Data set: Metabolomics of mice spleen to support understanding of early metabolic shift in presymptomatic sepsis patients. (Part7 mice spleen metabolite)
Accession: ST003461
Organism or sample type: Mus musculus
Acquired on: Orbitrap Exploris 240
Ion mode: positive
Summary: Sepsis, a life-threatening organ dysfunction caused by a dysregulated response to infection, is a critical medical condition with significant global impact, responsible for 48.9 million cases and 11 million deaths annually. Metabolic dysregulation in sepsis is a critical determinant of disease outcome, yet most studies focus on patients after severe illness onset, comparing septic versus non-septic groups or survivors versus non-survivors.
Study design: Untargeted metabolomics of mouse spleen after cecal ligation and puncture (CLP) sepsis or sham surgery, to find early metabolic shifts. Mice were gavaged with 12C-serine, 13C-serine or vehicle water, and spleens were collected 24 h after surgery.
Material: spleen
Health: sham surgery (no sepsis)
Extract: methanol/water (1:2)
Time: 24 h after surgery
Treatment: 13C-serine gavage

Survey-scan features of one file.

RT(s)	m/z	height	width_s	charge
401	720.396	3.3e5	3	-
401	694.853	3.1e5	3	-
401	483.646	2.7e5	7	3
402	241.094	2.9e6	3	-
402	435.259	2.5e6	3	-
402	160.075	2.5e6	3	-
402	437.218	2.0e6	3	-
402	267.134	1.8e6	3	-
402	710.906	1.3e6	3	2
402	433.301	8.9e5	3	-
402	185.128	8.5e5	3	-
402	157.133	6.1e5	3	-
402	474.273	5.3e5	2	3
402	159.091	5.0e5	3	-
402	589.352	3.6e5	3	-
402	132.081	2.9e5	3	-
402	336.137	1.3e6	3	1
402	480.251	9.1e5	3	2
402	319.108	5.8e5	3	-
402	366.202	5.0e5	3	-
402	267.180	3.6e5	7	-
402	373.187	3.1e5	3	-
402	332.218	2.8e5	3	-
403	257.149	2.3e6	3	1
403	664.105	2.0e6	3	2
403	275.160	1.8e6	3	1
403	412.209	5.6e5	3	-
403	477.802	5.5e5	3	2
403	419.209	5.1e5	2	-
403	285.122	5.1e5	8	-
403	884.803	4.9e5	3	3
403	167.107	4.1e5	9	-
403	606.371	3.9e5	3	-
403	397.184	3.4e5	5	-
403	554.811	3.1e5	5	2
403	465.270	2.8e5	3	-
403	73.065	2.7e5	6	-
404	520.333	2.2e6	3	1
404	309.181	1.5e6	3	1
404	275.113	7.4e5	6	-
404	237.123	6.7e5	3	-
404	527.314	5.4e5	3	2
404	617.580	5.1e5	3	-
404	259.105	4.7e5	3	-
404	583.789	3.9e5	5	-
404	229.155	3.8e5	3	-
404	617.330	3.6e5	5	2
404	473.311	3.1e5	3	-
404	393.755	2.9e5	4	2
404	318.181	2.9e6	3	1
404	378.202	2.8e6	3	1
404	407.265	1.1e6	4	1
404	400.184	1.0e6	3	1
404	453.282	9.4e5	3	-
404	649.380	9.2e5	3	2
404	357.214	8.0e5	5	2
404	186.149	5.2e5	3	-
404	713.422	4.8e5	3	1
404	306.191	3.6e5	3	-
404	240.180	3.5e5	3	-
404	533.326	3.5e5	4	2
404	331.163	3.2e5	4	-
404	349.207	3.1e5	3	-
404	612.698	3.1e5	3	3
405	547.267	2.9e6	3	2
405	490.246	8.7e5	3	-
405	283.126	6.5e5	3	-
405	340.259	5.3e5	3	-
405	206.154	4.8e5	3	-
405	164.074	4.6e5	3	-
405	454.727	3.8e5	3	-
405	402.266	3.7e5	3	-
405	367.732	3.7e5	3	2
405	544.802	3.6e5	4	2
405	435.273	3.6e5	4	-
405	277.121	3.6e5	3	-
405	123.117	3.3e5	3	-
405	606.012	3.2e5	3	3
406	490.290	2.1e6	3	2
406	273.121	1.5e6	3	-
406	180.102	1.1e6	3	-
406	302.149	7.4e5	3	-
406	132.102	6.7e5	3	-
406	380.218	4.7e5	3	-
406	322.176	4.3e5	3	-
406	402.200	4.2e5	3	-
406	618.304	3.8e5	3	-
406	245.150	3.1e5	3	-
406	416.230	3.0e5	3	-
406	524.819	2.6e5	3	-
406	528.790	1.4e6	3	2
406	582.786	1.3e6	6	2
406	301.152	1.2e6	3	-
406	331.650	7.0e5	3	2
406	309.144	6.8e5	3	-
406	362.208	6.4e5	3	-
406	291.134	6.4e5	3	-
406	425.276	6.1e5	3	-
406	206.084	6.1e5	3	-
406	465.264	5.8e5	3	2
